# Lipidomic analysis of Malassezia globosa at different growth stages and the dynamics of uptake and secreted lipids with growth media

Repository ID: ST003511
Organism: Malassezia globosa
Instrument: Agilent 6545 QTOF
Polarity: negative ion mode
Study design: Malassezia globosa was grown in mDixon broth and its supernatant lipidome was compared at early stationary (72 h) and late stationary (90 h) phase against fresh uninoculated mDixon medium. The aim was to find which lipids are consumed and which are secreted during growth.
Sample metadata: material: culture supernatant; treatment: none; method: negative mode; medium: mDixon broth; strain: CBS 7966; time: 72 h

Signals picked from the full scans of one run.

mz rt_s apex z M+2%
201.113 50 8.4e3 1 -
347.002 50 3.7e3 - -
435.017 50 3.1e3 - -
176.035 50 3.0e3 - -
321.006 50 1.0e5 1 68
152.035 50 1.7e4 1 -
303.003 50 1.5e4 1 13
325.000 50 1.1e4 1 -
384.001 50 7.7e3 - -
257.034 50 5.9e3 1 31
151.028 50 5.2e3 - -
121.030 50 3.8e3 - -
786.316 51 4.5e3 1 70
194.046 51 3.5e3 - -
213.114 51 3.1e3 - -
464.304 51 4.4e5 1 7
929.613 51 1.2e5 1 16
489.102 51 5.6e3 1 80
327.199 51 3.2e3 - -
185.099 51 2.8e3 - -
113.097 51 6.5e3 - -
951.593 51 5.7e3 1 25
508.310 51 5.2e3 1 19
527.298 51 4.1e3 1 -
937.600 51 2.8e3 1 39
159.103 52 2.4e4 1 -
362.970 52 9.0e3 1 16
451.271 52 1.2e4 1 10
913.617 52 1.0e4 1 20
405.266 52 8.1e3 1 -
394.997 52 4.7e3 1 19
448.308 52 5.9e4 1 5
446.293 54 1.4e5 1 -
893.592 54 1.5e4 1 -
911.601 54 5.5e3 1 -
490.299 54 2.8e3 - -
479.322 54 8.9e3 1 -
421.260 54 7.4e3 1 -
215.129 54 6.2e3 - -
509.288 54 5.6e3 1 -
327.218 54 3.1e3 - -
854.580 54 4.5e4 1 24
312.182 54 1.0e4 1 -
829.548 54 5.0e3 1 -
159.009 54 3.9e3 - -
293.179 54 3.0e3 1 -
407.284 55 4.9e5 - -
815.570 55 2.7e5 1 14
408.285 55 2.4e5 1 2
453.287 55 2.1e5 1 4
443.258 55 2.0e4 1 36
470.277 55 1.2e4 1 12
325.185 55 7.7e3 1 12
227.129 55 6.7e3 1 -
733.474 55 4.3e3 1 19
300.183 55 4.1e3 - -
719.458 55 3.7e3 1 -
521.275 55 3.7e3 - -
595.293 55 3.1e3 1 -
813.554 55 2.9e3 1 -
872.591 55 2.8e3 1 25
139.007 55 2.8e3 - -
451.288 55 9.3e3 1 -
841.566 55 8.5e3 1 30
311.170 55 7.6e3 - -
837.551 55 6.2e3 1 23
339.201 55 5.6e3 1 26
859.576 55 4.6e3 1 26
265.148 55 3.4e3 - -
747.489 55 3.0e3 1 25
421.228 55 2.6e3 - -
884.590 55 2.5e3 1 -
173.118 55 9.1e3 - -
450.292 55 2.5e3 - -
497.294 55 2.5e3 - -
492.298 56 5.3e4 1 6
185.119 56 1.2e4 1 -
329.234 56 5.7e4 1 3
478.318 56 2.6e4 - -
355.231 56 3.8e3 1 -
158.012 56 3.4e3 - -
423.276 57 4.9e3 - -
468.978 57 3.0e3 - -
430.298 57 1.1e4 1 -
476.303 57 8.9e3 1 -
506.314 57 1.7e4 1 10
491.317 58 5.1e3 - -
955.628 58 4.3e3 1 -
165.979 58 4.2e3 - -
941.621 58 2.5e3 1 -
492.315 59 1.2e4 1 31
562.303 59 9.5e3 - -
919.605 59 7.7e3 1 30
562.320 59 5.3e3 - -
536.323 59 4.1e3 - -
484.285 59 3.4e3 1 48
241.145 59 2.6e3 - -
448.311 59 4.9e5 - -
905.609 59 6.6e3 1 -
895.607 59 1.0e4 1 -
257.176 59 5.2e3 1 -
476.303 60 3.1e4 1 -
405.267 61 4.3e5 1 -
811.538 61 4.9e4 1 19
925.618 61 2.8e4 1 17
854.580 61 2.2e4 1 22
508.329 61 1.3e4 1 8
957.643 61 8.0e3 1 22
882.575 61 4.9e3 1 -
441.243 61 4.7e3 1 38
449.274 61 4.5e3 1 -
326.198 61 3.1e3 - -
880.577 61 2.9e3 1 -
311.170 61 2.9e3 - -
451.272 61 7.0e4 1 -
187.135 62 3.6e4 1 1
452.303 62 6.9e3 1 -
435.277 62 1.6e4 1 6
141.129 62 4.7e3 1 -
588.323 62 3.8e3 - -
259.192 62 3.2e3 - -
714.465 62 2.6e3 - -
644.437 62 6.5e3 1 14
774.501 63 9.3e3 - -
546.207 63 6.8e3 1 64
788.517 63 6.3e3 1 19
897.630 63 5.0e5 - -
448.316 63 5.0e5 - -
898.631 63 4.9e5 1 12
449.314 63 4.8e5 1 4
448.395 63 1.1e5 - -
448.422 63 8.5e4 - -
546.277 63 1.5e4 1 12
923.620 63 5.1e3 1 -
474.305 63 3.1e3 1 -
511.304 63 3.2e4 1 -
905.610 63 2.2e4 1 19
760.486 63 7.7e3 1 20
775.505 64 4.7e3 1 16
904.613 64 4.5e3 - -
1368.918 64 3.5e3 1 44
534.308 64 3.3e3 - -
564.315 64 6.6e3 1 -
563.315 64 4.8e3 - -
432.314 64 2.9e3 1 -
561.323 64 2.8e3 - -
492.316 65 1.4e4 - -
231.161 65 3.1e3 - -
134.865 65 1.0e4 - -
329.235 65 5.0e3 1 -
518.350 66 2.7e3 1 -
132.868 66 9.8e3 - -
209.155 66 4.1e3 1 -
119.036 67 3.6e3 - -
253.145 67 3.3e3 1 -
967.003 68 2.0e4 - -
446.292 68 3.3e3 - -
283.265 69 3.3e3 - -
248.972 69 2.8e3 - -
462.324 70 3.7e4 1 6
406.269 70 5.5e3 - -
433.261 70 2.1e4 1 -
451.271 70 5.5e3 - -
385.239 70 2.9e3 1 -
465.324 71 1.8e4 1 7
435.277 71 7.9e4 1 -
481.282 71 4.0e4 1 9
871.558 71 3.5e3 1 21
136.863 72 4.0e3 - -
123.902 72 3.2e3 - -
437.292 73 1.3e4 1 6
391.287 73 7.4e3 1 -
476.303 73 7.1e4 1 6
953.612 73 5.1e3 1 23
590.297 73 2.8e3 - -
430.297 73 2.8e3 1 -
131.014 73 2.6e3 - -
925.617 73 2.5e3 1 -
325.185 74 7.2e3 - -
539.299 74 6.9e3 1 -
159.008 74 4.9e3 - -
799.574 74 3.6e3 1 -
873.611 74 1.1e4 1 24
311.169 74 6.5e3 - -
567.284 74 3.3e3 1 -
265.148 74 3.1e3 - -
479.283 74 3.0e3 - -
843.566 74 1.3e4 1 20
837.551 74 1.1e4 1 18
842.569 74 8.5e3 - -
1232.847 74 4.1e3 1 17
452.291 74 3.0e3 - -
443.259 75 1.1e5 1 33
471.281 75 1.5e4 1 -
339.201 75 4.9e3 1 -
816.578 75 5.0e5 1 15
453.289 75 4.6e5 1 7
408.286 75 4.4e5 1 3
815.687 75 9.8e4 - -
407.362 75 8.0e4 - -
